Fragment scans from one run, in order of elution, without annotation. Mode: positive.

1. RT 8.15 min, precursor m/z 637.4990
110.1052;7, 115.0539;5
133.0878;7, 204.1348;12
205.1101;8, 241.0890;5
253.1358;5, 253.1629;7
257.1590;6, 318.1330;4
320.2487;9, 337.0983;9
339.2479;7, 341.1919;6
357.3149;5, 357.7849;4
379.3280;6, 443.3232;6
448.2663;7, 449.1576;4
507.3612;4, 508.1636;4
532.3651;7, 619.5329;4
623.5854;5, 634.4905;4
635.4838;12, 637.5027;100

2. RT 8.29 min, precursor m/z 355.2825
97.1068;17, 119.0674;17
123.1172;17, 125.0635;20
135.0816;17, 141.1312;15
147.0758;21, 169.1149;16
242.1602;21, 251.1759;14
256.7514;5, 313.2878;16
313.7551;7, 331.2917;41
331.9136;21, 332.2969;14
353.3199;8, 353.3465;11
353.3729;16, 355.2820;100

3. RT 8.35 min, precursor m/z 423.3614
93.0626;32, 95.0909;52
109.1024;34, 137.0828;40
149.0642;33, 149.1256;58
175.1487;40, 179.1429;39
180.9814;68, 189.1145;41
191.1783;35, 201.1619;44
202.1693;35, 203.1774;75
205.1527;54, 205.1959;100
217.1728;71, 217.2010;70
231.1754;34, 231.2180;44
233.1903;36, 243.1678;39
245.1848;71, 281.2129;33
405.3121;45, 405.3457;59
421.3079;32, 421.3399;47

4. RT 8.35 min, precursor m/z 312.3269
149.0659;7, 182.1189;7
229.2011;6, 270.1633;4
293.2825;8, 310.2295;7
310.3219;5, 312.3291;100

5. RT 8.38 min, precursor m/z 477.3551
97.0791;14, 161.0984;12
170.1190;8, 174.1133;14
194.0742;9, 233.0748;4
233.2352;8, 239.9991;5
241.1405;7, 254.1421;9
262.1045;5, 262.2111;10
263.1824;10, 277.2192;10
290.1317;9, 298.2285;4
313.1805;10, 337.0655;9
337.0984;3, 394.3004;12
441.3200;8, 456.3947;9
460.5259;12, 474.3435;7
475.3292;29, 475.3951;15
477.3515;100

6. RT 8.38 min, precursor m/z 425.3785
91.0544;19, 105.0742;24
109.1048;24, 121.1079;20
138.1180;18, 159.1131;19
175.1537;19, 177.1621;25
180.9848;26, 189.1660;42
191.1276;22, 201.1478;33
203.1419;23, 205.1614;29
205.1942;27, 217.1794;23
219.1708;45, 221.1863;18
241.2013;21, 245.2254;19
273.1973;20, 281.2271;24
327.2655;66, 328.2651;34
340.2728;37, 405.3222;19
423.3225;46, 423.3624;100

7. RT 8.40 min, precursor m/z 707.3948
97.0668;5, 99.0828;4
101.0973;4, 175.1016;5
233.0744;10, 233.1637;5
234.0826;5, 289.2093;4
320.1972;4, 337.1031;52
338.0950;17, 365.1337;32
366.1389;15, 367.1109;6
367.1422;4, 393.3033;5
449.2086;7, 460.4152;4
483.1972;4, 497.3387;5
578.2477;4, 651.3174;7
653.3566;6, 653.3920;7
693.5433;4, 705.4414;8
705.4951;4, 707.3980;100

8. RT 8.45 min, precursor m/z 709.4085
221.0846;5, 289.1477;6
316.1620;5, 337.0580;11
337.1043;38, 339.1255;6
353.1606;5, 365.0815;6
365.1341;74, 366.1299;11
367.1299;6, 368.1492;5
403.1367;4, 417.2397;5
449.2130;6, 505.2635;7
523.2064;5, 542.4089;5
577.2733;5, 579.2785;9
605.2542;5, 634.3419;5
635.3469;5, 651.3329;5
653.3610;9, 707.3961;83
707.5244;6, 709.4106;100

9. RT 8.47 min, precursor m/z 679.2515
81.0314;3, 84.0498;3
97.1097;3, 99.0841;3
101.0583;2, 191.1825;3
209.1104;3, 296.2386;3
311.2967;3, 323.1099;3
337.1083;33, 338.0929;4
339.1058;3, 365.1360;100
366.1352;26, 367.1551;2
367.2870;3, 443.3357;2
451.2328;3, 473.3107;2
517.2669;2, 613.3936;2
641.4617;3, 663.5009;3
675.3784;3, 677.3718;3
677.4323;4, 677.5300;3

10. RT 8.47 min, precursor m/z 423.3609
107.0863;17, 133.0795;23
133.0986;16, 135.1297;24
162.9671;29, 175.1360;16
177.1301;17, 179.0532;17
179.1876;16, 180.9882;24
193.1670;16, 205.1771;18
219.1793;16, 224.1549;28
226.1619;16, 255.1780;16
257.1911;17, 257.2272;17
260.2238;20, 283.2242;17
299.1751;23, 311.1194;20
328.2544;26, 337.0945;17
339.2658;21, 407.3453;21
421.3356;17, 423.3559;100

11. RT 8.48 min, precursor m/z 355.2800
93.9113;12, 195.1732;9
352.7129;7, 353.2599;9
353.3325;6, 355.2805;100

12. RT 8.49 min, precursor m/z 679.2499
110.0349;3, 114.0696;2
163.0739;2, 169.0902;3
195.2389;2, 254.1076;3
311.1220;3, 315.9256;2
336.9825;3, 337.1052;43
338.0710;2, 338.1051;8
365.0309;2, 365.0870;14
365.1358;100, 366.0724;4
366.1403;26, 397.3012;3
437.2054;2, 469.2827;2
509.3070;2, 514.3306;3
522.8557;3, 644.4018;3
676.3766;3, 676.4350;3
677.4630;3, 677.4991;6

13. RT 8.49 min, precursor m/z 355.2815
141.1681;19, 184.8735;3
353.3131;9, 355.2791;100

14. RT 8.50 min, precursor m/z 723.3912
194.1471;4, 223.1276;4
255.0377;4, 275.1892;5
289.0753;5, 337.0954;7
347.2522;4, 422.2212;4
445.2288;4, 465.1900;8
499.0797;4, 499.1066;5
499.1386;4, 506.2857;5
519.4198;4, 521.2746;9
555.2067;6, 556.2007;6
611.2417;7, 621.3257;5
668.2480;4, 668.3076;5
668.3319;6, 719.4552;4
720.3323;4, 720.4691;4
721.4739;5, 723.3939;100

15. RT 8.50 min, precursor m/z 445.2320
83.0880;11, 97.1081;16
109.1013;10, 125.1326;11
171.1200;11, 179.0724;13
195.1768;12, 207.0898;11
208.1212;17, 225.1544;14
227.1440;9, 235.2427;15
251.0709;10, 275.2357;9
275.2740;10, 277.2727;12
303.2140;13, 303.2338;21
315.0679;16, 330.2509;15
406.4383;11, 407.3894;12
410.4241;12, 426.3325;15
427.3534;24, 443.3188;47
443.3476;38, 445.2331;100

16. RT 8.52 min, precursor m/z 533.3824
111.0479;65, 131.8531;86
203.1355;68, 219.0927;46
249.1122;67, 265.1418;62
273.1460;34, 280.2375;68
296.2689;82, 298.2741;35
328.2598;35, 337.0802;68
337.1235;61, 367.2484;82
447.3963;33, 476.3743;43
485.2924;63, 516.4226;85
517.4825;35, 530.3646;63
530.5339;82, 531.2899;67
531.3541;100, 531.3946;96

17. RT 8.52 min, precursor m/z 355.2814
127.0881;15, 147.0845;15
159.0856;21, 173.1349;3
210.0870;12, 222.0640;13
310.3108;9, 338.3033;12
353.2104;8, 353.3343;10
355.2816;100

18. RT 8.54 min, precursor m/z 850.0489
117.0921;10, 161.0329;11
209.1003;11, 320.9157;9
328.9440;10, 329.9537;10
342.8936;9, 359.8566;8
394.2737;9, 438.2479;9
451.9012;9, 451.9406;12
463.0113;9, 471.3391;9
515.2673;9, 533.3109;22
533.3643;14, 563.9773;9
564.9540;9, 617.4744;8
655.9667;10, 675.9818;13
676.8998;9, 807.9973;100
809.0045;34, 847.5152;9
847.5847;10, 850.0421;35

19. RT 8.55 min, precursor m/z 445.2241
95.0846;51, 123.1164;49
132.1093;65, 162.0488;61
179.0733;51, 201.1389;41
214.1310;52, 231.1564;51
242.9148;49, 259.0314;51
284.2430;50, 287.1066;66
301.1476;72, 315.0917;50
316.0727;45, 343.1662;45
389.1630;55, 399.2736;51
407.2861;52, 407.4329;88
408.4528;41, 409.3615;43
424.3329;43, 425.3408;59
427.3638;74, 443.3290;51
443.3667;100, 443.4295;57

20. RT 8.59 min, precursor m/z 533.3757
95.0842;6, 301.2441;3
358.2222;8, 363.2506;5
371.0839;8, 391.2353;6
516.4491;6, 530.3383;8
531.2011;8, 531.3165;8
531.3684;10, 531.4125;4
531.8555;2, 533.3740;100

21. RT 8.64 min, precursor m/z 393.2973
85.1068;51, 93.0726;57
121.1105;88, 133.1028;88
163.1120;100, 171.1155;37
173.1336;84, 197.0885;33
199.1596;74, 241.1969;48
242.1687;33, 264.1438;82
283.2410;52, 311.2721;45
337.0790;60, 337.1114;79
338.1118;55, 377.2360;35
391.3181;66

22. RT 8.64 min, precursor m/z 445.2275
97.1032;16, 111.1144;15
163.1415;10, 179.0591;21
191.1483;11, 225.0495;9
233.0705;4, 271.0920;8
309.3188;9, 311.2590;8
315.1032;17, 316.1013;11
333.1081;9, 333.1501;8
343.1736;15, 390.1499;6
398.3526;8, 407.3843;9
408.3989;8, 408.4273;7
411.3255;3, 424.2030;14
443.3031;29, 443.3364;55
443.3924;11, 445.2296;100

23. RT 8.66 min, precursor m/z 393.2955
95.0917;15, 105.0682;13
107.0806;16, 141.1572;19
145.0974;26, 147.1093;12
159.1085;17, 160.1215;13
172.1129;18, 174.1368;17
195.1516;15, 275.2784;11
337.0942;13, 338.0646;13
353.3787;16, 377.2010;11
377.3278;14, 391.2373;12
391.3075;16, 393.3006;100

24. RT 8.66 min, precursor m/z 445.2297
79.0527;22, 91.0634;27
107.0712;33, 127.0806;29
163.1516;17, 191.1032;26
213.1071;20, 215.1473;21
233.0848;27, 249.1646;19
259.0393;28, 273.2506;24
279.3019;21, 280.2079;18
297.2479;21, 343.1606;18
344.1711;20, 389.1830;63
393.3494;24, 397.3487;24
407.3711;28, 407.4168;34
411.2978;20, 411.3463;47
442.4140;24, 443.3311;52
443.3826;52, 445.2291;100

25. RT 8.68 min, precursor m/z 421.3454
97.0948;9, 107.0912;10
110.1029;10, 121.1078;13
146.1056;8, 153.0020;10
161.1028;11, 173.1415;14
175.1456;8, 180.9899;24
189.1286;7, 191.1831;18
200.1581;9, 217.1575;100
218.1418;9, 218.1617;17
227.1707;8, 231.1485;8
255.1181;8, 285.1833;10
293.2859;10, 307.2414;10
323.2350;8, 337.0728;10
365.1318;40, 405.3225;8
419.3253;10, 421.3415;67

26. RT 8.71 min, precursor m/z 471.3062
169.1357;36, 213.1208;51
233.0723;43, 235.1828;61
253.1785;49, 283.0524;42
285.8050;53, 321.1873;14
330.9699;26, 337.1044;59
380.3184;44, 395.3431;49
453.3508;27, 468.3337;43
469.3108;19, 469.3593;92
469.3875;100

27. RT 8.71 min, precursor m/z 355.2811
116.9879;19, 139.1156;14
143.0628;12, 149.1240;19
285.3027;12, 292.1323;9
304.8213;6, 339.2893;14
353.2116;10, 353.2868;8
353.3169;16, 355.2795;100

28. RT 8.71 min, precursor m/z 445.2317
121.1030;15, 140.1548;16
174.1334;9, 189.1626;9
221.1617;8, 255.1471;9
258.9992;12, 259.0333;8
309.0909;10, 314.9673;10
329.2776;8, 333.1200;9
345.2002;11, 361.0279;7
371.1125;7, 389.1928;8
393.3677;9, 407.4219;10
425.3460;13, 427.3800;16
429.3378;8, 429.3665;10
443.1567;7, 443.2459;13
443.2827;7, 443.3323;30
443.3726;16, 445.2292;100

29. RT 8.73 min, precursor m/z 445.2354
247.2253;9, 261.1010;9
284.2515;9, 307.1552;15
313.2568;10, 332.9908;15
333.1116;15, 383.2637;5
389.1787;27, 393.3474;3
400.3647;13, 403.3670;9
410.3194;10, 411.3672;10
417.3770;9, 418.2303;11
427.3607;9, 427.3929;11
442.2144;7, 442.3002;19
443.2038;12, 443.2585;16
443.3383;61, 443.4013;12
443.4848;8, 445.2365;100

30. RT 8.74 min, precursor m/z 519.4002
175.1328;18, 177.1410;28
181.0855;13, 184.8805;19
237.1148;21, 237.1636;18
255.1499;15, 261.1411;28
262.1516;14, 319.1929;15
319.2231;59, 321.2380;20
325.2159;11, 432.2581;17
441.3821;17, 452.8602;14
475.3287;14, 477.2920;21
489.3486;16, 506.3309;11
516.2173;17, 516.3511;13
517.3860;100

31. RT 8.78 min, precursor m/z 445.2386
175.1434;14, 179.0703;18
187.1492;9, 201.1660;13
209.2175;5, 223.0550;16
227.9947;10, 315.0937;10
316.1060;8, 342.9806;11
344.1671;10, 345.1794;7
372.2531;9, 389.1389;9
389.1751;22, 403.3107;9
406.2686;6, 425.4546;11
426.3955;10, 426.4407;7
442.2543;6, 443.2809;16
443.3480;24, 445.2324;100

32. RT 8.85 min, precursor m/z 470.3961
87.0503;6, 106.0614;6
122.0723;6, 150.1274;6
183.1137;6, 183.1359;8
197.1001;8, 203.0825;5
208.1453;5, 217.1454;6
217.1643;7, 231.1650;5
275.2818;8, 313.2494;9
314.2530;8, 337.1183;7
357.3095;12, 411.3340;7
411.3579;12, 412.3794;7
429.3188;17, 429.3706;100
429.4537;6, 430.2519;5
430.3016;8, 430.3686;20
447.2416;7, 447.3942;9

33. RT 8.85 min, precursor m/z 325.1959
139.9854;26, 209.1322;4
237.1647;11, 240.1639;13
245.1010;14, 269.1299;18
279.9070;13, 308.1960;7
323.1298;6, 325.1941;100

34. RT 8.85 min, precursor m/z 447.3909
179.0411;11, 251.1082;11
253.1736;19, 289.2530;10
316.1000;12, 333.1537;14
343.1093;10, 385.2782;11
389.1173;8, 389.1706;18
389.4179;5, 404.7914;12
412.3362;5, 427.3363;17
445.2257;100, 445.2811;23
445.3482;6

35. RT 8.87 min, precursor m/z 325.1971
93.0689;5, 97.0644;16
107.9654;16, 158.9607;22
277.2104;17, 283.0179;11
307.2478;11, 325.1997;100

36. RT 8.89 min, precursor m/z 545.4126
95.0834;11, 185.0970;12
187.1470;10, 228.2068;11
261.0556;13, 261.1413;52
262.1167;11, 262.1519;27
263.1543;4, 264.2667;7
308.2532;9, 319.2286;14
329.1269;7, 337.0300;6
337.0735;10, 337.1096;29
338.0925;13, 342.7650;12
347.2618;9, 371.1713;10
445.2684;4, 505.3403;12
507.3282;5, 524.4414;9
542.3756;12, 543.2602;8
543.4103;18, 545.4105;100

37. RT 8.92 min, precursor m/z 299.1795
109.1011;100, 183.1700;96
188.0280;100, 281.1203;75

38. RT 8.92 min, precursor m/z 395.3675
99.1070;19, 105.0628;11
107.0894;16, 123.1147;10
133.1064;17, 145.1021;28
151.1387;10, 153.0864;14
159.1124;7, 161.1296;13
176.1474;15, 184.9608;15
187.1538;10, 227.1849;15
289.2612;12, 327.1566;5
334.0680;10, 337.1063;72
352.3250;8, 378.3064;10
393.2944;34, 393.3528;10
395.3650;100

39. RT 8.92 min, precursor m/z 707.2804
99.0836;3, 167.0608;4
207.1275;3, 214.9977;3
324.2673;3, 332.3126;4
337.0595;3, 337.1044;29
338.1176;9, 355.2521;3
363.2309;3, 365.1308;100
366.0693;5, 366.1416;30
367.1283;6, 375.2580;3
395.3060;3, 401.2508;4
413.1487;4, 435.2108;4
505.2753;4, 533.3741;3
536.3480;3, 546.3765;3
579.9386;6, 579.9843;6
703.5494;3, 705.4990;13

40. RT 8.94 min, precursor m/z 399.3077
225.0931;24, 355.7672;14
357.2886;18, 379.3107;11
397.3331;17, 399.3073;100

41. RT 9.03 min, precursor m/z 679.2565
233.0850;5, 327.0556;3
337.1017;36, 338.1026;8
350.0512;2, 355.2145;3
365.1372;100, 365.2280;3
366.0590;3, 366.0984;5
366.1374;20, 367.1367;5
383.0890;3, 383.1501;5
439.1948;4, 447.2120;2
495.2618;7, 496.2566;2
607.3818;4, 608.3909;2
663.4470;13, 664.3839;3
664.4582;6, 665.4530;4
676.5653;2, 677.3550;2
677.4771;6, 677.5215;4

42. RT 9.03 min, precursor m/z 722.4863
251.0435;8, 327.0374;6
327.0781;10, 365.1392;5
383.1084;7, 383.1437;11
384.1307;6, 393.1745;4
439.1145;5, 439.2026;33
440.1957;7, 441.2138;6
495.2661;29, 496.2135;4
496.2647;12, 497.2367;4
551.3276;17, 552.3431;12
607.3168;4, 607.3654;13
608.4034;20, 663.3224;5
663.3687;6, 663.4540;56
664.4515;26, 665.4495;8
685.4323;100, 719.5084;5

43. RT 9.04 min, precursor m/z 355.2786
218.9189;9, 273.0798;8
303.1574;14, 351.9487;5
355.2818;100

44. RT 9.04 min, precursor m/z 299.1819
109.0307;11, 184.8906;18
201.1626;3, 233.0800;9
280.2225;18, 299.1856;100

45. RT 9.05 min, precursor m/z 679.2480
259.9041;3, 312.8510;2
335.1772;3, 337.0096;2
337.1040;52, 338.1064;11
364.6916;2, 365.0552;6
365.1355;100, 366.1379;17
367.1410;4, 439.1883;2
439.2240;2, 495.2458;2
495.2765;2, 608.3735;2
663.4587;3, 676.4971;4
677.4439;6, 677.4950;10

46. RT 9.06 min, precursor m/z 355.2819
163.0730;8, 239.1405;4
316.0178;8, 316.9876;3
331.1955;5, 333.1826;4
352.3607;4, 353.2492;4
353.2744;7, 353.7267;2
355.2794;100

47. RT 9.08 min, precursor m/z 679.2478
167.1196;2, 197.1157;2
222.9267;2, 241.1442;2
266.9268;3, 283.2612;3
310.2643;2, 327.0659;2
335.3907;3, 337.1046;50
338.0047;3, 338.0904;5
338.1126;9, 343.2181;3
365.0469;9, 365.1335;100
366.1361;28, 383.1430;3
384.1456;3, 439.0992;3
543.1968;2, 597.9267;2
597.9619;3, 645.4517;2
675.4584;3, 676.4697;4
677.4631;6, 677.5807;2

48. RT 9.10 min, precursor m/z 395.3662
81.0653;20, 133.0745;31
149.0655;16, 159.1281;22
163.1527;20, 169.1219;25
171.1210;21, 173.1308;30
185.0770;35, 185.1376;20
199.1465;19, 207.2116;17
219.2193;18, 239.1170;30
241.1977;18, 247.2288;25
287.7423;20, 293.2880;16
298.2217;17, 301.3082;30
315.3040;16, 337.0219;19
337.0434;18, 337.1058;100
338.1180;16, 353.3389;23
393.2042;20, 393.2706;27

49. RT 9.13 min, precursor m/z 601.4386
107.0430;6, 161.1268;7
171.1346;7, 187.1265;8
227.2016;7, 261.0928;6
284.9813;8, 289.1357;12
317.1729;85, 318.1614;9
318.1844;13, 319.0356;7
319.2128;14, 327.2512;7
343.2001;11, 345.2081;10
365.1220;8, 365.1451;7
411.3532;100, 412.0396;8
412.3226;20, 412.3596;13
412.4000;7, 413.3735;23
533.1191;7, 599.4234;7
599.4713;20, 601.4376;49

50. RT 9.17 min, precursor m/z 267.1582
169.0930;10, 186.1065;8
249.1410;14, 267.1549;100

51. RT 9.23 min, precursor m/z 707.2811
87.0445;6, 95.0846;4
117.0883;4, 159.1141;5
224.1743;4, 241.1313;5
241.9166;3, 249.1586;4
277.1917;3, 281.1312;3
311.2993;5, 335.2619;4
337.1085;11, 353.1929;3
355.2067;3, 365.1342;100
366.0581;4, 366.1406;23
367.1333;5, 391.0194;4
399.0601;3, 409.2713;5
518.3941;3, 579.9709;4
591.0038;5, 621.4000;3
662.9502;3, 705.4798;3

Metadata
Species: Homo sapiens
Instrument: maXis
Method: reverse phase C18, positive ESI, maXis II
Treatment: decomposition of donor body outdoors
Material: skin swab
Clinical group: deceased
Extract: 80% methanol
Title: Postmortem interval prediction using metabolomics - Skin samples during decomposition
